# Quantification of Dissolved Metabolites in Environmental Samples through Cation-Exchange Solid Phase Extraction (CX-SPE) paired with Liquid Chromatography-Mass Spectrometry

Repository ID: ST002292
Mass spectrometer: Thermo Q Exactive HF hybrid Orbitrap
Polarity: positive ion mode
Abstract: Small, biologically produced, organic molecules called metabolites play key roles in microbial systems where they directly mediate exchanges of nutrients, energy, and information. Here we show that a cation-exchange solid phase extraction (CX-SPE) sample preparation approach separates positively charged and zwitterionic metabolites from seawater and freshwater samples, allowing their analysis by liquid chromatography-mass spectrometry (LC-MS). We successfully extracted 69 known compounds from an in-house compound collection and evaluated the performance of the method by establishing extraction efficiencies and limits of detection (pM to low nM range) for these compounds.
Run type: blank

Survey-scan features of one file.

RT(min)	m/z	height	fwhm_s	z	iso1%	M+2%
2.92	766.119	1.9e4	6	-	-	-
2.92	410.374	1.9e4	9	-	-	-
2.92	198.112	1.9e4	14	-	-	-
2.92	183.101	1.6e4	6	-	-	-
2.93	105.045	1.2e5	5	-	-	-
2.93	269.035	1.1e5	171	-	-	-
2.93	119.061	9.0e4	15	-	-	-
2.93	207.926	3.6e4	10	-	-	-
2.93	381.238	3.0e4	9	-	-	-
2.93	358.234	2.9e4	20	-	-	-
2.93	375.051	2.7e4	6	-	-	-
2.93	226.108	2.5e4	51	-	-	-
2.93	400.992	2.2e4	7	-	-	-
2.93	136.971	2.0e4	15	-	-	-
2.93	288.144	2.0e4	6	-	-	-
2.93	138.969	1.9e4	8	-	-	-
2.95	341.104	1.1e5	106	-	-	-
2.95	339.264	3.3e4	37	-	-	-
2.95	126.086	2.9e4	268	-	-	-
2.95	403.234	2.6e4	12	-	-	-
2.95	771.074	2.5e4	10	-	-	-
2.95	314.179	2.1e4	34	-	-	-
2.95	218.211	2.0e4	9	-	-	-
2.95	158.118	2.0e4	17	-	-	-
2.95	398.264	1.8e4	6	-	-	-
2.95	141.113	1.8e4	7	-	-	-
2.95	135.067	1.7e4	7	-	-	-
2.97	213.094	1.3e5	32	-	-	-
2.97	164.107	2.4e4	36	-	-	-
2.97	366.211	2.4e4	27	-	-	-
2.97	194.129	2.0e4	17	-	-	-
2.97	95.050	2.0e4	11	-	-	-
2.97	252.138	1.9e4	7	-	-	-
2.98	261.160	1.8e4	7	-	-	-
2.98	124.112	1.7e4	7	-	-	-
3.00	506.206	2.6e4	68	-	-	-
3.00	161.071	1.9e4	9	-	-	-
3.00	289.176	1.5e4	5	-	-	-
3.01	96.058	2.4e4	9	-	-	-
3.01	135.102	2.1e4	9	-	-	-
3.01	315.158	1.9e4	10	-	-	-
3.01	225.123	1.9e4	12	-	-	-
3.01	196.170	1.8e4	4	-	-	-
3.03	167.082	2.6e4	8	-	-	-
3.03	82.053	2.1e4	12	-	-	-
3.03	217.107	1.9e4	10	-	-	-
3.04	105.045	1.1e5	15	-	-	-
3.04	168.096	2.3e4	21	-	-	-
3.04	210.185	2.0e4	10	-	-	-
3.04	388.254	1.8e4	9	-	-	-
3.06	208.170	2.8e4	162	-	-	-
3.06	178.108	2.7e4	11	-	-	-
3.06	255.207	2.4e4	10	-	-	-
3.06	172.097	2.3e4	41	-	-	-
3.06	382.201	1.8e4	13	-	-	-
3.06	524.216	1.7e4	7	-	-	-
3.06	168.065	1.5e4	8	-	-	-
3.08	484.058	3.0e4	127	-	-	-
3.08	371.229	2.5e4	58	-	-	-
3.08	377.042	2.4e4	6	-	-	-
3.08	105.074	2.3e4	23	-	-	-
3.08	588.130	1.9e4	5	-	-	-
3.08	302.138	1.8e4	22	-	-	-
3.09	238.097	6.8e4	7	-	-	-
3.09	80.948	4.7e4	116	-	-	-
3.09	165.955	3.0e4	5	-	-	-
3.09	84.045	2.4e4	31	-	-	-
3.09	132.056	2.3e4	25	-	-	-
3.09	150.091	1.9e4	4	-	-	-
3.09	188.128	1.8e4	8	-	-	-
3.09	167.154	1.5e4	9	-	-	-
3.11	246.243	4.1e4	326	-	-	-
3.11	205.109	2.8e4	29	-	-	-
3.11	227.319	2.0e4	17	-	-	-
3.11	281.150	2.0e4	13	-	-	-
3.11	227.183	1.9e4	29	-	-	-
3.11	358.234	1.7e4	12	-	-	-
3.11	115.051	1.7e4	8	-	-	-
3.12	175.039	8.9e4	14	-	-	-
3.12	131.075	6.7e4	14	-	-	-
3.12	123.047	6.5e4	16	-	-	-
3.12	65.027	5.6e4	370	-	-	-
3.12	229.199	2.5e4	106	-	-	-
3.12	410.183	2.4e4	12	-	-	-
3.12	138.969	2.1e4	46	-	-	-
3.12	234.185	2.0e4	53	-	-	-
3.12	452.321	1.7e4	12	-	-	-
3.12	289.248	1.6e4	7	-	-	-
3.14	243.149	5.8e4	388	-	-	-
3.14	294.134	1.7e4	10	-	-	-
3.14	119.086	1.4e4	6	-	-	-
3.15	94.053	2.0e4	14	-	-	-
3.15	141.139	1.9e4	21	-	-	-
3.15	88.022	1.7e4	12	-	-	-
3.17	313.996	4.8e4	257	-	-	-
3.17	406.204	2.2e4	26	-	-	-
3.17	182.081	1.8e4	8	-	-	-
3.18	148.097	4.3e4	24	-	-	-
3.20	167.093	3.1e4	61	-	-	-
3.20	251.055	2.8e4	40	-	-	-
3.20	126.044	2.2e4	36	-	-	-
3.20	140.107	2.1e4	62	-	-	-
3.20	164.118	1.8e4	9	-	-	-
3.20	196.097	1.8e4	10	-	-	-
3.20	105.070	1.7e4	10	-	-	-
3.22	96.056	7.5e4	18	-	-	-
3.22	112.062	7.4e4	10	-	-	-
3.22	144.081	3.3e4	14	-	-	-
3.22	155.045	2.9e4	13	-	-	-
3.22	142.098	2.8e4	46	-	-	-
3.22	113.060	2.4e4	103	-	-	-
3.22	108.045	2.4e4	24	-	-	-
3.22	391.190	2.3e4	22	-	-	-
3.22	97.051	2.2e4	8	-	-	-
3.22	708.511	2.0e4	22	-	-	-
3.22	110.080	2.0e4	12	-	-	-
3.22	220.169	1.8e4	10	-	-	-
3.23	137.035	2.8e4	13	-	-	-
3.25	156.065	2.8e4	24	-	-	-
3.25	121.076	2.8e4	37	-	-	-
3.25	135.067	1.8e4	6	-	-	-
3.25	113.084	1.5e4	9	-	-	-
3.26	162.055	8.5e4	17	-	-	-
3.26	126.077	4.1e4	43	-	-	-
3.26	167.045	3.9e4	23	-	-	-
3.26	268.154	2.6e4	17	-	-	-
3.26	141.066	2.4e4	52	-	-	-
3.26	135.055	2.2e4	17	-	-	-
3.26	96.058	2.2e4	36	-	-	-
3.26	218.211	1.9e4	11	-	-	-
3.26	165.066	1.9e4	47	-	-	-
3.26	141.113	1.8e4	19	-	-	-
3.26	89.080	1.4e4	9	-	-	-
3.28	213.094	1.3e5	34	-	-	-
3.28	383.134	2.9e4	48	-	-	-
3.28	226.053	2.5e4	51	-	-	-
3.28	346.154	2.4e4	12	-	-	-
3.28	410.374	2.3e4	15	-	-	-
3.28	114.066	2.2e4	38	-	-	-
3.28	132.056	2.0e4	33	-	-	-
3.28	318.300	1.9e4	9	-	-	-
3.28	464.992	1.9e4	4	-	-	-
3.28	137.082	1.7e4	9	-	-	-
3.29	141.102	2.3e4	47	-	-	-
3.29	86.097	2.2e4	26	-	-	-
3.31	224.100	2.6e4	81	-	-	-
3.31	313.143	2.3e4	44	-	-	-
3.31	217.107	2.0e4	36	-	-	-
3.31	663.454	1.9e4	10	-	-	-
3.31	163.123	1.7e4	9	-	-	-
3.32	121.040	1.2e5	40	-	-	-
3.32	198.185	2.4e4	26	-	-	-
3.32	382.201	2.3e4	13	-	-	-
3.32	244.264	2.2e4	10	-	-	-
3.32	227.316	2.0e4	16	-	-	-
3.32	251.985	2.0e4	4	-	-	-
3.32	288.144	1.9e4	9	-	-	-
3.34	167.118	2.1e4	10	-	-	-
3.34	182.118	1.8e4	8	-	-	-
3.36	194.129	2.6e4	33	-	-	-
3.36	185.129	2.1e4	14	-	-	-
3.36	135.102	1.9e4	7	-	-	-
3.36	439.211	1.8e4	7	-	-	-
3.36	299.160	1.6e4	7	-	-	-
3.36	225.123	1.5e4	7	-	-	-
3.37	148.112	3.1e4	34	-	-	-
3.37	73.065	1.6e4	22	-	-	-
3.39	100.087	2.6e4	7	-	-	-
3.39	280.170	1.9e4	8	-	-	-
3.39	67.030	1.9e4	15	-	-	-
3.39	163.087	1.8e4	9	-	-	-
3.39	370.234	1.7e4	12	-	-	-
3.39	133.076	1.7e4	7	-	-	-
3.40	139.050	1.3e5	40	-	-	-
3.40	171.055	5.4e4	22	-	-	-
3.40	122.060	5.2e4	26	-	-	-
3.40	355.102	2.4e4	26	-	-	-
3.40	139.075	2.0e4	8	-	-	-
3.40	150.128	1.9e4	12	-	-	-
3.40	154.061	1.9e4	8	-	-	-
3.40	261.160	1.8e4	13	-	-	-
3.42	407.050	3.1e4	191	-	-	-
3.42	421.233	2.8e4	43	-	-	-
3.42	252.138	2.4e4	25	-	-	-
3.42	198.149	2.1e4	26	-	-	-
3.42	246.133	1.5e4	5	-	-	-
3.43	126.077	3.3e4	39	-	-	-
3.43	209.128	1.8e4	19	-	-	-
3.43	230.118	1.5e4	9	-	-	-
3.45	150.113	1.1e5	17	-	-	-
3.45	124.076	8.7e4	43	-	-	-
3.45	146.060	5.2e4	21	-	-	-
3.45	279.159	2.8e4	320	-	-	-
3.45	164.107	2.5e4	58	-	-	-
3.45	354.336	2.0e4	7	-	-	-
3.45	281.150	1.8e4	11	-	-	-
3.45	94.053	1.6e4	7	-	-	-
3.46	105.045	1.2e5	13	-	-	-
3.46	137.107	3.1e4	205	-	-	-
3.46	186.066	2.8e4	30	-	-	-
